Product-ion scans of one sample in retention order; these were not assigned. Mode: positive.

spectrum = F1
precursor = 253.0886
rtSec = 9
M/Z | relative abundance
:--- | :---
195.0363 | 100
116.9681 | 66
59.0626 | 40
253.0888 | 13
134.9785 | 5
88.9379 | 3
152.9899 | 2
114.9536 | 2

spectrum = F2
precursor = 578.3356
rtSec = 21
M/Z | relative abundance
:--- | :---
578.3411 | 100
561.3101 | 22
363.9373 | 13
341.1117 | 11
427.1643 | 10
390.4401 | 9
391.4361 | 7
364.9344 | 7
365.9312 | 6
310.9321 | 5
387.8259 | 5
443.9539 | 5
257.9290 | 5
390.9554 | 5

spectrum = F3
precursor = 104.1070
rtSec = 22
M/Z | relative abundance
:--- | :---
104.1035 | 100
60.0798 | 32
58.0640 | 28
59.0757 | 3
59.0701 | 1

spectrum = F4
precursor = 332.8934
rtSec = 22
M/Z | relative abundance
:--- | :---
136.9401 | 100
234.9175 | 62
332.8935 | 16

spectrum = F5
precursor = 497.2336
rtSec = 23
M/Z | relative abundance
:--- | :---
497.2357 | 100
136.9398 | 26
316.9213 | 25
218.9430 | 16
234.9169 | 10
300.9472 | 7
398.9245 | 6
332.8952 | 5
414.8940 | 2

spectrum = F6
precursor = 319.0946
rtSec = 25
M/Z | relative abundance
:--- | :---
319.0946 | 100
138.9382 | 99
136.9399 | 56
220.9416 | 43
236.9155 | 30
218.9436 | 23
112.8969 | 4
233.0394 | 3
121.0296 | 2
94.9285 | 2

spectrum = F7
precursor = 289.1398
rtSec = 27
M/Z | relative abundance
:--- | :---
289.1397 | 100
229.0494 | 5
251.0340 | 4
206.9793 | 4
207.0451 | 3
207.0072 | 3
191.1123 | 2
272.1554 | 2
114.8926 | 2
231.1066 | 2
173.1132 | 1
116.8928 | 1
255.1179 | 1
112.8951 | 1

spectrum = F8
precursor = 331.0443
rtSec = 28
M/Z | relative abundance
:--- | :---
331.0443 | 100
270.9482 | 52
287.0556 | 33
225.0533 | 16
166.9486 | 14
269.0427 | 14
207.0434 | 13
251.0333 | 8
181.0615 | 7
195.0459 | 6
232.9926 | 6
243.0612 | 4
271.0280 | 4
56.9669 | 4

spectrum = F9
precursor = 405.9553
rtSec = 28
M/Z | relative abundance
:--- | :---
346.0181 | 100
405.9565 | 54
388.1823 | 14
302.0305 | 13
389.1816 | 10
284.0188 | 8
105.0693 | 6
121.0625 | 5
214.0502 | 4
361.9560 | 4
122.0690 | 3
268.1280 | 3
242.0091 | 3
389.2258 | 3

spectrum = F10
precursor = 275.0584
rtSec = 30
M/Z | relative abundance
:--- | :---
256.9667 | 100
258.0607 | 92
215.0036 | 80
154.9781 | 67
238.9211 | 48
230.0740 | 47
160.0829 | 46
131.0799 | 36
98.9766 | 34
113.9530 | 33
196.9491 | 29
161.0954 | 26
258.2170 | 25
145.0596 | 25

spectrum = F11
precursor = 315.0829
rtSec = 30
M/Z | relative abundance
:--- | :---
315.0827 | 100
232.9922 | 42
254.9725 | 33
59.0621 | 32
135.0449 | 9
243.1084 | 8
255.0828 | 8
196.9491 | 6
298.1559 | 6
211.0963 | 6
227.1198 | 5
98.9753 | 5
254.8971 | 4
297.1296 | 4

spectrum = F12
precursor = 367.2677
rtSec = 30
M/Z | relative abundance
:--- | :---
285.0444 | 100
323.0464 | 78
307.1025 | 36
269.1552 | 34
331.0453 | 28
263.0976 | 27
285.1393 | 24
202.9655 | 22
245.0841 | 20
160.9030 | 20
59.0644 | 18
287.0573 | 17
268.8390 | 17
263.9916 | 17

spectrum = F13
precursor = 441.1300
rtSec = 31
M/Z | relative abundance
:--- | :---
441.1295 | 100
380.9543 | 11
396.9366 | 6
283.0511 | 6
381.0097 | 6
343.1109 | 5
396.9605 | 3
298.9521 | 3
207.1126 | 2
343.1527 | 2
282.9724 | 2
195.0330 | 2
337.0183 | 1

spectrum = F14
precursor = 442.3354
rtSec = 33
M/Z | relative abundance
:--- | :---
425.3098 | 100
442.3376 | 80
175.1334 | 14
59.0518 | 13
233.1743 | 11
117.0926 | 11
407.2454 | 5
405.9565 | 4
291.2201 | 4
115.0739 | 2
196.0378 | 2

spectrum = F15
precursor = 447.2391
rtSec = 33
M/Z | relative abundance
:--- | :---
447.2384 | 100
59.0627 | 26
60.0665 | 5
430.1948 | 5
195.0360 | 4
416.2133 | 3
133.0648 | 2
253.0862 | 2
119.0858 | 2
327.0899 | 2
283.0497 | 1
387.1039 | 1
387.0440 | 1
371.0536 | 1

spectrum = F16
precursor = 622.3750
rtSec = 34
M/Z | relative abundance
:--- | :---
622.3696 | 100
219.1745 | 76
387.1782 | 57
404.2067 | 38
428.1360 | 16
426.1397 | 13
415.2101 | 13
453.1662 | 9
427.1400 | 9
432.2441 | 9
562.2104 | 7
425.1391 | 6
267.1235 | 6
121.0633 | 5

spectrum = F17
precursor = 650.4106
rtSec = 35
M/Z | relative abundance
:--- | :---
650.4026 | 100
415.2104 | 95
219.1729 | 59
432.2346 | 39
456.1661 | 26
119.0841 | 20
454.1677 | 15
387.1760 | 9
135.0785 | 9
281.1371 | 8
455.1702 | 6
404.2047 | 5
437.1949 | 5
453.1669 | 4

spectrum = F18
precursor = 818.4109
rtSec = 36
M/Z | relative abundance
:--- | :---
415.2101 | 100
432.2363 | 49
387.1788 | 24
818.4084 | 20
404.2050 | 14
119.0848 | 11
281.1366 | 6
135.0782 | 4

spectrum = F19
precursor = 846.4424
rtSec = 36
M/Z | relative abundance
:--- | :---
415.2098 | 100
432.2363 | 44
281.1380 | 15
119.0852 | 14
846.4398 | 14
135.0800 | 6
295.1171 | 4
397.2002 | 4
413.8844 | 3

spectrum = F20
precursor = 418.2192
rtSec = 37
M/Z | relative abundance
:--- | :---
418.2219 | 100
119.0849 | 64
120.0887 | 59
121.0920 | 19
401.2169 | 8
135.0802 | 7
383.2266 | 4
136.0844 | 3
401.1935 | 3
383.1489 | 3
91.0549 | 2
117.0689 | 2
92.0571 | 2
133.0668 | 2

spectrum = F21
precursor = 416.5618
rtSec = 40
M/Z | relative abundance
:--- | :---
119.0852 | 100
120.0885 | 64
135.0796 | 9
136.0826 | 5
282.1409 | 3
91.0539 | 3
133.0643 | 2
107.0850 | 2

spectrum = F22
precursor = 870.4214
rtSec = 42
M/Z | relative abundance
:--- | :---
455.1682 | 100
456.1705 | 79
454.1699 | 41
453.1665 | 21

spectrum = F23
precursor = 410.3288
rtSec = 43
M/Z | relative abundance
:--- | :---
357.2762 | 100
410.3244 | 26
375.2883 | 12
195.1234 | 9
339.2668 | 6
393.3189 | 6
149.0219 | 4
321.2582 | 3
215.1789 | 3
247.1675 | 3
243.2133 | 2
147.1177 | 2
161.1326 | 2
211.1467 | 2

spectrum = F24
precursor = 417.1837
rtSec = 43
M/Z | relative abundance
:--- | :---
119.0851 | 100
120.0884 | 67
121.0916 | 18
135.0798 | 11
136.0831 | 8
283.1426 | 3
137.0861 | 3
107.0858 | 3
133.0630 | 2
282.1387 | 2
297.1226 | 2
91.0545 | 2

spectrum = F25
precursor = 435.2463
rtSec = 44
M/Z | relative abundance
:--- | :---
418.2191 | 100
119.0850 | 29
120.0881 | 27
435.2472 | 15
135.0789 | 13
136.0835 | 10
121.0924 | 8
137.0858 | 5
417.2187 | 5
283.1433 | 4
284.1473 | 4
107.0853 | 2
282.1398 | 2
108.0892 | 2

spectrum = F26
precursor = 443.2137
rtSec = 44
M/Z | relative abundance
:--- | :---
119.0847 | 100
59.0641 | 11
195.0381 | 8
425.3063 | 7
365.1845 | 6
323.0107 | 6
309.1263 | 6
285.1227 | 6
117.0694 | 4
91.0512 | 2

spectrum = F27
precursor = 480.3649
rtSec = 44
M/Z | relative abundance
:--- | :---
463.1643 | 100
407.1005 | 86
445.3332 | 86
463.3403 | 71
427.3212 | 42
420.2167 | 26
409.3090 | 23
195.0352 | 23
351.0409 | 20
399.3215 | 16
349.2354 | 12
480.3696 | 12
281.0457 | 9
385.3070 | 8

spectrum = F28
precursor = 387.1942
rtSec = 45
M/Z | relative abundance
:--- | :---
331.1296 | 100
387.1928 | 95
175.0139 | 37
370.1856 | 21
314.1224 | 15
275.0657 | 8
231.0760 | 7
313.1182 | 5
83.0497 | 3
105.0690 | 2
227.0463 | 2

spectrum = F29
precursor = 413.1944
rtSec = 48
M/Z | relative abundance
:--- | :---
133.0647 | 100
413.1971 | 83
279.1214 | 36
232.9839 | 33
293.0049 | 33
311.0108 | 17
263.1289 | 11
396.3004 | 10
250.9871 | 7
119.0865 | 5
111.0447 | 5
105.0698 | 5
89.0581 | 4
353.0270 | 4

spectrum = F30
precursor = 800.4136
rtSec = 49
M/Z | relative abundance
:--- | :---
415.2111 | 100
369.1820 | 56
386.2072 | 32
432.2383 | 27
800.4127 | 18
313.1197 | 13
119.0853 | 10
281.1375 | 6
135.0800 | 3

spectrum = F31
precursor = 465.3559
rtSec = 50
M/Z | relative abundance
:--- | :---
448.2097 | 100
465.3547 | 13
354.1924 | 12
392.1424 | 8
447.3419 | 8
429.3372 | 6
401.3416 | 5
165.0300 | 5
405.2257 | 5
166.0311 | 3
298.1278 | 3
421.2387 | 3
195.0339 | 3
423.2526 | 3

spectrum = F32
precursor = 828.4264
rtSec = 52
M/Z | relative abundance
:--- | :---
414.2274 | 100
397.2017 | 92
828.4317 | 23
415.2126 | 21
263.1270 | 15
119.0860 | 15
432.2388 | 10
460.2706 | 3
247.1340 | 3

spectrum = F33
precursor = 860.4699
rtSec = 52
M/Z | relative abundance
:--- | :---
429.2278 | 100
446.2537 | 70
415.2135 | 26
860.4588 | 21
119.0855 | 10
454.1700 | 7
432.2390 | 5
798.1848 | 5
133.1018 | 4
295.1587 | 3
445.1175 | 3
453.1747 | 3
281.1389 | 3
446.3309 | 3

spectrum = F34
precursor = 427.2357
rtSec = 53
M/Z | relative abundance
:--- | :---
427.2356 | 100
59.0627 | 41
410.3148 | 3
232.9922 | 2
283.1744 | 2

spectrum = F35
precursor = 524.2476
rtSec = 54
M/Z | relative abundance
:--- | :---
451.1631 | 100
395.0993 | 23
331.1289 | 13
524.2541 | 11
387.1926 | 7
433.1515 | 7
377.0886 | 6
507.2268 | 6
339.0361 | 3
450.1544 | 3

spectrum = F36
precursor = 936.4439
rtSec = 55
M/Z | relative abundance
:--- | :---
415.2097 | 100
449.1479 | 55
936.4407 | 45
522.2371 | 26
432.2365 | 26
505.2135 | 9
119.0848 | 8
281.1367 | 8
393.0830 | 7
919.3963 | 3
466.1740 | 2

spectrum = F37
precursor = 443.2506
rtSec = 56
M/Z | relative abundance
:--- | :---
443.2535 | 100
59.0629 | 45
389.3427 | 5
119.0831 | 4
407.3615 | 2
133.0659 | 1
357.0128 | 1
59.9793 | 1
147.1162 | 1
214.9510 | 1

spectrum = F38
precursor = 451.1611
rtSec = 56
M/Z | relative abundance
:--- | :---
451.1625 | 100
395.1020 | 38
331.1304 | 25
434.1788 | 24
387.1940 | 16
377.0926 | 15
175.0125 | 9
433.1554 | 8
165.0294 | 5
339.0325 | 5
120.0900 | 4
119.0846 | 4
275.0674 | 4
321.0321 | 3

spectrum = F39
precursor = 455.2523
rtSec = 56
M/Z | relative abundance
:--- | :---
455.2512 | 100
59.0628 | 32
453.7140 | 1
395.2014 | 1

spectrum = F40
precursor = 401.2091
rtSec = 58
M/Z | relative abundance
:--- | :---
401.2049 | 100
59.0634 | 96
188.1142 | 15
384.1888 | 10
234.1202 | 9
133.0642 | 9
345.1410 | 9
134.0687 | 7
187.1084 | 7
119.0868 | 7
258.1420 | 6
233.1134 | 6
159.1159 | 6
240.1366 | 6

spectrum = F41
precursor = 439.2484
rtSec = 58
M/Z | relative abundance
:--- | :---
119.0854 | 100
439.2444 | 77
261.1107 | 49
133.0639 | 15
421.3292 | 10
111.0461 | 9
281.2560 | 8
214.9530 | 7
133.0816 | 7
239.1445 | 7
277.1079 | 7
403.3185 | 6
199.1141 | 5
305.1729 | 4

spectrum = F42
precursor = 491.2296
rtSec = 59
M/Z | relative abundance
:--- | :---
491.2302 | 100
59.0628 | 27
432.2185 | 11
431.2218 | 4
195.0381 | 3
368.9982 | 3
473.3541 | 2
474.2755 | 2
437.3387 | 2
456.2430 | 2
370.9924 | 2
429.0515 | 1
409.1659 | 1
387.1791 | 1

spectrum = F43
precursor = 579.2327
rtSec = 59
M/Z | relative abundance
:--- | :---
195.0361 | 100
579.2292 | 31
123.0905 | 13
237.0864 | 10
116.9684 | 9
475.1515 | 7
519.1826 | 4
355.1118 | 4
519.2934 | 4
561.2712 | 4
134.9794 | 3
497.2210 | 3
562.2496 | 2

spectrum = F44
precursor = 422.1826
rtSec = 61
M/Z | relative abundance
:--- | :---
405.1575 | 100
349.0946 | 98
293.0337 | 25
175.0149 | 10
195.0343 | 4
231.0791 | 3
227.0415 | 3

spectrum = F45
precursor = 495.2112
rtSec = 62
M/Z | relative abundance
:--- | :---
495.2133 | 100
184.0729 | 17
374.9399 | 5
435.1581 | 5
185.0756 | 5
437.1954 | 3
435.1822 | 1
478.1995 | 1
216.9505 | 1
195.0390 | 1
392.9411 | 1
124.9998 | 1
196.0410 | 1
393.0169 | 1

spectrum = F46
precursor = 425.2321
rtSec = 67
M/Z | relative abundance
:--- | :---
187.1124 | 100
159.1163 | 93
365.1578 | 76
291.1582 | 64
425.2370 | 56
133.0647 | 49
364.9724 | 47
346.0174 | 37
291.1823 | 34
283.1579 | 33
279.0108 | 33
275.1604 | 33
259.0442 | 32
231.2527 | 30

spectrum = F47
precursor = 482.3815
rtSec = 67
M/Z | relative abundance
:--- | :---
184.0721 | 100
447.3431 | 60
465.3602 | 54
429.3358 | 30
283.1747 | 22
411.3262 | 17
401.3386 | 13
279.2366 | 8
464.3080 | 7
331.2630 | 6
199.1515 | 5
89.0622 | 5
387.3142 | 5
124.9989 | 4

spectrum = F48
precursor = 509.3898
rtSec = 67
M/Z | relative abundance
:--- | :---
474.3654 | 100
404.3568 | 53
492.3712 | 42
456.3568 | 39
195.0382 | 30
438.3295 | 27
342.2513 | 26
339.2499 | 25
438.3601 | 23
403.3742 | 23
414.3383 | 20
492.3874 | 17
491.3757 | 16
358.2897 | 14

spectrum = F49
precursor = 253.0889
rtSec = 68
M/Z | relative abundance
:--- | :---
195.0354 | 100
116.9679 | 66
59.0626 | 44
253.0898 | 11
134.9765 | 6
88.9374 | 2
152.9912 | 2

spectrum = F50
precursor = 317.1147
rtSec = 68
M/Z | relative abundance
:--- | :---
317.1146 | 100
300.2619 | 64
282.2513 | 54
256.9652 | 30
264.2423 | 18
257.0129 | 14
246.2302 | 13
81.0733 | 9
196.9530 | 9
95.0863 | 6
57.0724 | 6
299.2641 | 6
98.9758 | 6
156.1463 | 5

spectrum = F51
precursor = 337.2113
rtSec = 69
M/Z | relative abundance
:--- | :---
59.0626 | 100
337.2124 | 69
133.0664 | 16
216.9504 | 12
279.0938 | 10
256.9615 | 8
201.0466 | 6
159.1155 | 6
234.9571 | 6
187.1098 | 4
105.0704 | 4
295.0302 | 3
277.0376 | 3
277.0265 | 3

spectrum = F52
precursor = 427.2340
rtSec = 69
M/Z | relative abundance
:--- | :---
427.2375 | 100
59.0634 | 29
133.0657 | 4
262.9820 | 2
119.0859 | 1

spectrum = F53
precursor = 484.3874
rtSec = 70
M/Z | relative abundance
:--- | :---
484.3841 | 100
467.3659 | 99
431.3532 | 49
449.3638 | 41
411.2664 | 31
403.3562 | 26
413.3422 | 23
327.2030 | 16
355.2043 | 13
421.3682 | 11
389.3425 | 9
133.0879 | 9
177.1139 | 6
231.0788 | 5

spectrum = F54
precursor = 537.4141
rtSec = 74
M/Z | relative abundance
:--- | :---
537.4086 | 100
520.2344 | 86
519.3996 | 66
502.3945 | 56
450.1500 | 28
520.4034 | 25
400.1804 | 22
501.3921 | 20
484.3766 | 19
477.2824 | 14
477.1848 | 14
397.2001 | 13
405.3044 | 13
277.2185 | 13

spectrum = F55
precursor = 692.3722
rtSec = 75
M/Z | relative abundance
:--- | :---
397.2006 | 100
279.1588 | 88
632.1744 | 41
149.0226 | 29
485.2015 | 28
205.0854 | 23
588.3161 | 18
632.2265 | 11
520.3362 | 11
263.1292 | 10
634.1768 | 10
507.2505 | 10
692.3720 | 9
542.3331 | 8

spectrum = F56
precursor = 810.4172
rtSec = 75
M/Z | relative abundance
:--- | :---
616.1757 | 100
397.1993 | 25
793.5260 | 4
557.1603 | 3

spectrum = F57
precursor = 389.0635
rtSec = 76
M/Z | relative abundance
:--- | :---
195.0361 | 100
116.9681 | 25
371.0552 | 17
389.0641 | 7
134.9776 | 4
152.9897 | 3

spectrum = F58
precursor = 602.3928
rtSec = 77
M/Z | relative abundance
:--- | :---
544.3387 | 100
184.0735 | 12
602.3900 | 10
526.3278 | 5
104.1079 | 3

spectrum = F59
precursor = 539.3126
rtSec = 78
M/Z | relative abundance
:--- | :---
539.3134 | 100
502.3278 | 13
104.1066 | 11
455.1870 | 8
509.7758 | 5
319.1933 | 5
521.4214 | 4
337.2741 | 3
502.2586 | 3
499.2092 | 2
240.0975 | 2
520.3323 | 2
504.4130 | 2
86.0993 | 1

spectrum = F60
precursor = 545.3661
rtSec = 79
M/Z | relative abundance
:--- | :---
184.0733 | 100
527.3306 | 45
185.0764 | 26
104.1076 | 21
125.0000 | 6
105.1108 | 5
543.5923 | 5
86.0975 | 4
258.1091 | 2

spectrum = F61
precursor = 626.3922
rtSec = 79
M/Z | relative abundance
:--- | :---
568.3385 | 100
626.3956 | 11
184.0728 | 9
550.3293 | 7
104.1070 | 3
461.2030 | 3
566.3000 | 2

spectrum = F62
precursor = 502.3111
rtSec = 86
M/Z | relative abundance
:--- | :---
361.2742 | 100
484.2820 | 68
485.3469 | 52
443.2761 | 28
359.2052 | 18
330.2777 | 13
313.2732 | 12
291.2338 | 9
287.2396 | 7
319.2822 | 6
441.2322 | 6
269.2264 | 6
165.0913 | 5
133.0860 | 5

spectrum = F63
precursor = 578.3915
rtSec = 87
M/Z | relative abundance
:--- | :---
520.3390 | 100
184.0732 | 12
518.3198 | 11
578.3914 | 10
502.3282 | 6
459.2477 | 3
451.1626 | 3
104.1073 | 3
561.2755 | 2

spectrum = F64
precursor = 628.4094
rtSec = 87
M/Z | relative abundance
:--- | :---
570.3527 | 100
628.4079 | 11
184.0722 | 11
552.3414 | 4
104.1075 | 3
593.4645 | 2

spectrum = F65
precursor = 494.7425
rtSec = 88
M/Z | relative abundance
:--- | :---
184.0741 | 100
453.1610 | 59
476.3152 | 50
477.3600 | 25
477.3056 | 21
104.1094 | 19
458.3703 | 18
492.7831 | 13
459.3735 | 12
365.1754 | 11
383.2916 | 9
471.1665 | 8
459.3454 | 8
434.3837 | 8

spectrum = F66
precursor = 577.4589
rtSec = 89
M/Z | relative abundance
:--- | :---
577.4633 | 100
517.3569 | 44
59.0635 | 25
517.2338 | 25
497.4353 | 24
456.1889 | 20
559.4711 | 17
535.3679 | 16
517.1451 | 16
195.0365 | 13
480.3924 | 10
560.3210 | 8
313.2744 | 8
560.4424 | 7

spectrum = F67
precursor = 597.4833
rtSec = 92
M/Z | relative abundance
:--- | :---
535.2917 | 100
496.3463 | 41
580.1686 | 40
59.0628 | 38
498.3456 | 33
479.2663 | 19
497.3390 | 19
553.3050 | 17
524.1060 | 15
518.3231 | 15
517.3511 | 14
104.1065 | 13
184.0766 | 9
523.1083 | 9

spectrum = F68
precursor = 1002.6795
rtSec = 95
M/Z | relative abundance
:--- | :---
991.6727 | 100
496.3397 | 31
518.3220 | 18
534.2968 | 5
459.2434 | 3
478.3328 | 3
754.9913 | 2

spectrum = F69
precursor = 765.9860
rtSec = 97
M/Z | relative abundance
:--- | :---
518.3221 | 100
459.2487 | 26
765.9882 | 23
104.1069 | 4
534.2970 | 3

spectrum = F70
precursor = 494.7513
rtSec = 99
M/Z | relative abundance
:--- | :---
477.2121 | 100
435.1681 | 68
229.0045 | 39
184.0670 | 38
104.1084 | 30
477.2938 | 27
476.3801 | 26
165.0316 | 23
449.1979 | 23
183.0399 | 17
478.3374 | 16
458.3606 | 15
450.1930 | 15
421.2414 | 15

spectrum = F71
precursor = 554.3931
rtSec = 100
M/Z | relative abundance
:--- | :---
496.3385 | 100
184.0736 | 19
478.3290 | 12
554.3928 | 10
104.1079 | 5

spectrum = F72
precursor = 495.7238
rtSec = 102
M/Z | relative abundance
:--- | :---
184.0722 | 100
478.3300 | 54
104.1072 | 20
459.3834 | 14
375.1805 | 11
477.3880 | 10
441.3658 | 9
313.2778 | 8
436.1703 | 6
327.2023 | 5
478.2199 | 4
258.1122 | 4
124.9988 | 4
183.0398 | 3

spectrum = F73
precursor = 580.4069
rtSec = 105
M/Z | relative abundance
:--- | :---
522.3561 | 100
184.0733 | 13
580.4100 | 11
504.3460 | 7
104.1075 | 3

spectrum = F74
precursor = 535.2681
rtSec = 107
M/Z | relative abundance
:--- | :---
535.2708 | 100
59.0635 | 18
184.0727 | 10
523.3498 | 7
104.1087 | 4
339.2879 | 4
341.2710 | 4
414.9503 | 4
504.3590 | 4
435.1655 | 3
490.2942 | 3
476.2346 | 3
476.2141 | 3
240.1084 | 2

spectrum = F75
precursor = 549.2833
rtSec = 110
M/Z | relative abundance
:--- | :---
549.2868 | 100
59.0631 | 13
184.0755 | 7
437.1827 | 5
435.1716 | 3
195.0394 | 2
490.2426 | 2
520.2506 | 1
185.0833 | 1
229.0060 | 1
104.1099 | 1
505.3425 | 1
489.2263 | 1
446.2614 | 1

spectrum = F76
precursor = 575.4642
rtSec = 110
M/Z | relative abundance
:--- | :---
558.2955 | 100
575.4625 | 82
119.0847 | 25
557.4625 | 22
422.2044 | 19
120.0906 | 12
519.2498 | 12
59.0639 | 8
423.2341 | 8
303.2290 | 5
557.5021 | 5
475.1815 | 5
184.0726 | 4
279.2319 | 4

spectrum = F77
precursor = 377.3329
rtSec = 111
M/Z | relative abundance
:--- | :---
256.9642 | 100
377.3332 | 35
274.9756 | 23
59.0625 | 19
319.1943 | 15
196.9162 | 4
195.0356 | 4
316.9829 | 3
98.9753 | 3
256.1459 | 3
337.2042 | 3
317.0166 | 3
214.9554 | 3
342.2607 | 3

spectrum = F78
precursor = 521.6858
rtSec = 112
M/Z | relative abundance
:--- | :---
503.4074 | 100
401.1989 | 88
184.0736 | 41
485.3996 | 31
467.3885 | 27
391.3601 | 18
504.3495 | 15
465.1890 | 13
104.1071 | 11
462.2486 | 8
503.3403 | 8
195.0373 | 7
371.2956 | 7
185.0770 | 7

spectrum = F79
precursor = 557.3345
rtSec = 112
M/Z | relative abundance
:--- | :---
195.0361 | 100
522.4232 | 19
540.4285 | 14
116.9685 | 12
504.4137 | 9
371.2256 | 9
477.1814 | 7
497.1917 | 6
497.2689 | 6
119.0866 | 5
521.4286 | 5
279.2241 | 4
219.1776 | 4
223.1711 | 4

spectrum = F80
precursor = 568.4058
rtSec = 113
M/Z | relative abundance
:--- | :---
510.3560 | 100
184.0730 | 20
568.4095 | 11
492.3459 | 4

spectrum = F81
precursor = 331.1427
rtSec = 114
M/Z | relative abundance
:--- | :---
235.1481 | 100
220.1244 | 96
331.1446 | 22
205.1021 | 11
313.1398 | 6
281.1134 | 5
314.1475 | 5
299.1235 | 5
149.0236 | 5
223.1492 | 4
237.1629 | 4
219.1170 | 4
150.0266 | 4
225.0692 | 3

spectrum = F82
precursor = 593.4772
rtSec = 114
M/Z | relative abundance
:--- | :---
593.4739 | 100
575.4637 | 82
557.4543 | 53
533.3480 | 33
558.4693 | 29
461.3579 | 15
279.2319 | 15
576.4772 | 15
280.2301 | 11
558.4468 | 10
435.3450 | 9
399.3140 | 9
195.0344 | 9
539.4465 | 7

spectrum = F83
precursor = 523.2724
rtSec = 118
M/Z | relative abundance
:--- | :---
184.0722 | 100
523.2706 | 60
505.3489 | 37
185.0755 | 24
104.1072 | 23
59.0625 | 19
125.0000 | 7
504.3478 | 6
105.1103 | 6
359.1854 | 4
86.0982 | 4
339.2905 | 3
340.2888 | 3
521.6982 | 3

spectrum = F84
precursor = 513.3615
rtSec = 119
M/Z | relative abundance
:--- | :---
513.3627 | 100
457.1518 | 58
184.0731 | 9
186.0786 | 6
185.0776 | 5
495.3558 | 5
104.1071 | 3
195.0353 | 2
478.3977 | 2
460.3846 | 2
510.3549 | 2
319.1969 | 2
187.0809 | 2
496.4072 | 2

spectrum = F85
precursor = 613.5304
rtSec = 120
M/Z | relative abundance
:--- | :---
578.4844 | 100
560.4738 | 20
596.4919 | 14
613.5298 | 9
596.2563 | 5
553.3113 | 4
350.3502 | 4
435.3381 | 4
499.0830 | 4
532.3311 | 4
104.1059 | 3
554.3088 | 3
551.2844 | 3
165.1288 | 3

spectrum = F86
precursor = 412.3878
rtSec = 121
M/Z | relative abundance
:--- | :---
412.3895 | 100
59.0636 | 53
218.0227 | 17
217.0153 | 10
149.0273 | 3
195.0316 | 3
162.9448 | 2
150.0235 | 1
60.0577 | 1
100.1140 | 1
311.0125 | 1

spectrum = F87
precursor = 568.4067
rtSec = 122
M/Z | relative abundance
:--- | :---
510.3557 | 100
568.4085 | 12
184.0734 | 11
492.3463 | 6
104.1082 | 3

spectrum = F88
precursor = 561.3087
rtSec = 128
M/Z | relative abundance
:--- | :---
561.3082 | 100
59.0630 | 11
263.1299 | 4
281.1678 | 3
119.0835 | 2
501.2166 | 2
543.4374 | 1
501.1771 | 1
481.4203 | 1
440.8764 | 1
240.1006 | 1
501.3156 | 1
508.4496 | 1
414.9245 | 1

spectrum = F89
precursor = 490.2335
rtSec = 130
M/Z | relative abundance
:--- | :---
378.0959 | 100
434.1561 | 77
377.0906 | 54
321.0302 | 37
322.0316 | 26
433.1559 | 18
147.0209 | 17
148.0249 | 5
175.0171 | 5
117.0082 | 3
242.0670 | 2

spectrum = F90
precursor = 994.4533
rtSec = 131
M/Z | relative abundance
:--- | :---
489.2158 | 100
433.1541 | 41
994.4501 | 38
506.2417 | 36
377.0926 | 21
865.3001 | 13
977.4256 | 13
921.3647 | 8
321.0261 | 2

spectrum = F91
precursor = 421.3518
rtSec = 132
M/Z | relative abundance
:--- | :---
421.3498 | 100
239.1462 | 57
275.0136 | 15
320.2040 | 13
338.9603 | 11
361.2168 | 8
319.0118 | 8
89.0592 | 6
314.0140 | 5
240.0869 | 5
257.0024 | 4
133.0875 | 3

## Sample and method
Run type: pooled QC
Method: positive ion mode
Title: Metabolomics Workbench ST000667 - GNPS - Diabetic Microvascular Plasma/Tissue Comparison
